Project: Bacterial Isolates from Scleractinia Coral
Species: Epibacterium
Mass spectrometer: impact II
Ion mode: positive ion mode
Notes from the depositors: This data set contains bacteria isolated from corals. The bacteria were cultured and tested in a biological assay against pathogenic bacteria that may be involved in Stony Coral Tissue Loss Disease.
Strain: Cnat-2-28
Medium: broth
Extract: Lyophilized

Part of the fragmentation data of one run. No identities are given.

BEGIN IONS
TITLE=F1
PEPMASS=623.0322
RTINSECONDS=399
125.9915 16
186.9622 7
206.9699 6
267.9427 9
269.9379 16
287.9479 14
289.9432 27
331.9546 36
333.9500 17
351.9600 25
353.9560 13
373.9651 12
393.9712 64
413.9776 35
455.9884 41
477.9897 60
540.0070 100
558.0179 33
END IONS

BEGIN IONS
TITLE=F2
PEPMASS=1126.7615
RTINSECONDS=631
376.2596 100
377.2629 21
394.2710 3
751.5103 21
END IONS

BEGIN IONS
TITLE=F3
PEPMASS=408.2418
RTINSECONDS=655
95.0853 4
138.0220 65
156.0328 100
408.2413 40
END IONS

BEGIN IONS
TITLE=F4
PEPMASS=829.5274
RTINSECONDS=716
156.0324 100
158.0287 4
394.2617 26
436.2731 23
END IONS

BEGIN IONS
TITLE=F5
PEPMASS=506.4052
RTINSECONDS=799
72.0806 5
104.1070 100
132.1022 18
506.4052 42
END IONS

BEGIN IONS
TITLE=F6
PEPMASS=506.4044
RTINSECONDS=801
104.1068 100
132.1018 16
506.4045 40
END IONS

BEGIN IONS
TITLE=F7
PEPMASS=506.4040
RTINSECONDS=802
104.1071 100
132.1023 20
506.4059 38
END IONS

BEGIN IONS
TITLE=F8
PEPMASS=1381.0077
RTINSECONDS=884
280.2620 4
549.4872 100
690.5054 11
END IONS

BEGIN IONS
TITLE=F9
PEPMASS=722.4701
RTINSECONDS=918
95.0858 3
275.2044 100
440.2136 23
458.2246 5
722.4685 38
END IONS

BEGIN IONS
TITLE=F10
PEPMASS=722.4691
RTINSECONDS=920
95.0856 2
275.2042 100
440.2134 21
458.2243 6
722.4673 37
END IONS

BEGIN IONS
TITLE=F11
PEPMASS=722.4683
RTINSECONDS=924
275.2039 100
440.2148 20
458.2243 6
722.4686 36
END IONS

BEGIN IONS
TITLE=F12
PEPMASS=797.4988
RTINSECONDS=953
86.0969 3
184.0739 96
287.2046 100
625.4839 26
797.4962 13
END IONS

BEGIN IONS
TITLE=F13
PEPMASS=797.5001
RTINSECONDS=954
95.0858 3
184.0736 88
287.2044 100
625.4859 28
797.4968 13
END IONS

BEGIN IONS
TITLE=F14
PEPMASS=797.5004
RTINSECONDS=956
86.0964 3
97.1015 3
184.0737 97
259.2093 5
287.2047 100
625.4852 26
797.5013 12
END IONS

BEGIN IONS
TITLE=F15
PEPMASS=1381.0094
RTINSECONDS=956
280.2643 3
549.4885 100
690.5088 16
END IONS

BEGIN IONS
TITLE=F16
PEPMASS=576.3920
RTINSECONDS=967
81.0700 4
95.0859 7
156.0327 100
292.1225 3
376.2529 48
394.2624 16
END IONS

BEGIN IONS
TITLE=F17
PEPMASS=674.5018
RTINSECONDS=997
138.0219 34
156.0327 100
157.0351 4
265.2536 4
374.2365 6
392.2467 41
410.2572 31
674.5013 15
END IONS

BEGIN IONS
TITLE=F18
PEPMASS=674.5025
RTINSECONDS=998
138.0222 36
156.0329 100
157.0352 5
265.2531 4
374.2363 6
392.2469 40
410.2575 31
674.5013 16
END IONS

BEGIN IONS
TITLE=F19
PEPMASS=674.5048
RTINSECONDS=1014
95.0855 2
138.0222 32
156.0330 100
265.2529 4
392.2469 33
410.2571 27
674.5015 19
END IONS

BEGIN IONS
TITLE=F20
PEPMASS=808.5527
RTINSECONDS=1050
100.1135 4
184.0736 100
242.1751 9
806.5523 15
808.5502 22
END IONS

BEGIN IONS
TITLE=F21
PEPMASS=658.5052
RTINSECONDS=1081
138.0219 21
156.0326 100
303.2075 9
321.2185 5
376.2516 33
394.2622 17
420.2771 6
658.5042 12
END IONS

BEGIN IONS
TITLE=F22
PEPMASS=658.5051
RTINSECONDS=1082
138.0219 22
156.0325 100
286.1800 3
303.2071 12
321.2175 6
376.2516 31
394.2622 15
420.2777 5
658.5034 13
END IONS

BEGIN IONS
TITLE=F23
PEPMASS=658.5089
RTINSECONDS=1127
95.0849 2
138.0221 21
156.0324 100
236.1651 5
306.2074 8
323.2328 7
376.2517 36
394.2626 20
420.2770 8
END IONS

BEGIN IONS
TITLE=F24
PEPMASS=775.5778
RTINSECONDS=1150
81.0697 5
184.0733 34
286.1804 22
304.1918 100
321.2180 64
367.2244 35
657.4831 96
775.5793 16
END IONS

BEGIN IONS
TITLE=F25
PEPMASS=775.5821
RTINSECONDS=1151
95.0853 4
184.0735 20
286.1808 22
304.1913 98
321.2184 74
367.2240 34
372.2549 7
657.4827 100
725.5461 21
775.5793 13
END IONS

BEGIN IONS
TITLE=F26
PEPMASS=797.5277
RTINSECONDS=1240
86.0969 3
184.0734 100
797.5282 11
END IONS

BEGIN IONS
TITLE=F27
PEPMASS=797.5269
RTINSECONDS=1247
86.0961 4
184.0732 100
797.5291 24
END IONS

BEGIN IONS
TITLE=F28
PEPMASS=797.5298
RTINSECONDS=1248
86.0968 4
124.9995 3
184.0739 100
797.5289 16
END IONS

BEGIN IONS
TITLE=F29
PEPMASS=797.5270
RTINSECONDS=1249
86.0962 3
124.9993 3
184.0736 100
797.5295 24
END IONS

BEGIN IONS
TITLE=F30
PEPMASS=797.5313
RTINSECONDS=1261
86.0961 4
184.0734 100
797.5289 38
END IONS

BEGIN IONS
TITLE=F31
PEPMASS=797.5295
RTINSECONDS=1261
95.0851 3
115.0865 4
184.0735 100
797.5310 28
END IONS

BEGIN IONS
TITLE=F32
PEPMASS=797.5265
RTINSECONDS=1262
95.0850 5
115.0870 5
184.0732 100
265.2531 4
797.5300 25
END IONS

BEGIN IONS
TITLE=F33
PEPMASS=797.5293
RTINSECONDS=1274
86.0966 4
184.0735 100
405.3470 4
797.5291 30
END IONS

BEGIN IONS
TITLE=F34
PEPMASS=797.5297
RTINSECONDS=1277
70.0644 4
115.0866 35
184.0731 100
423.3573 6
797.5289 25
END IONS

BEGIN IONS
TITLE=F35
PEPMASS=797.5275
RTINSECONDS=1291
86.0964 4
115.0860 8
184.0732 100
195.0027 28
797.5280 12
END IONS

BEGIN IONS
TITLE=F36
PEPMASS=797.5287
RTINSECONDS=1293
86.0958 3
115.0864 7
184.0734 100
195.0028 28
797.5289 11
END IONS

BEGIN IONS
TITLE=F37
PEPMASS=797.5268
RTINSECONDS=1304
86.0965 3
115.0862 3
184.0733 100
195.0032 19
797.5301 7
END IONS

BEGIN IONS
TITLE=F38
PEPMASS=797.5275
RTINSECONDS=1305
86.0963 3
124.9998 3
184.0733 100
195.0030 17
797.5284 8
END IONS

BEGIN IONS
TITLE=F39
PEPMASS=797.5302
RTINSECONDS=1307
86.0963 3
124.9995 2
184.0732 100
195.0028 18
797.5295 7
END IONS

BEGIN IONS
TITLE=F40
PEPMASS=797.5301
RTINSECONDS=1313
86.0960 3
124.9996 2
184.0733 100
195.0031 13
797.5288 5
END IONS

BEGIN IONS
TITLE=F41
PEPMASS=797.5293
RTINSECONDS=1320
86.0962 3
124.9996 2
184.0735 100
195.0031 10
797.5291 4
END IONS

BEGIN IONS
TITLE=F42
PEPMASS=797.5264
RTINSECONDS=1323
86.0964 3
124.9997 3
184.0734 100
195.0034 10
797.5313 4
END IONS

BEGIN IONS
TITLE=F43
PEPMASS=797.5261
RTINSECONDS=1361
86.0964 3
184.0735 100
195.0032 19
797.5308 7
END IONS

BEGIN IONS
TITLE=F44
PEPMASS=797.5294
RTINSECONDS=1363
86.0959 3
124.9997 2
184.0731 100
195.0029 20
797.5289 8
END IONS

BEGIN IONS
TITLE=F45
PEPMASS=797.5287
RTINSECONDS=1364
86.0960 3
125.0004 2
184.0732 100
195.0026 20
797.5287 8
END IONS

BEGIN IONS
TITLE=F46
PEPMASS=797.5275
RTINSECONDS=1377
86.0966 3
184.0733 100
195.0030 20
797.5287 9
END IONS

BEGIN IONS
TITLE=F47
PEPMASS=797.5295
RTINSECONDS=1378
86.0963 3
124.9998 3
184.0736 100
195.0034 20
797.5279 9
END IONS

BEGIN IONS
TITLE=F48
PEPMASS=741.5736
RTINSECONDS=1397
95.0851 2
123.0530 9
169.0589 10
459.3204 29
741.5757 100
END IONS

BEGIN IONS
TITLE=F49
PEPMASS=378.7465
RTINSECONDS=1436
70.0648 14
115.0876 15
136.9310 100
172.9526 10
192.9573 43
228.9789 13
303.2442 4
321.2529 36
371.2977 16
378.7468 5
END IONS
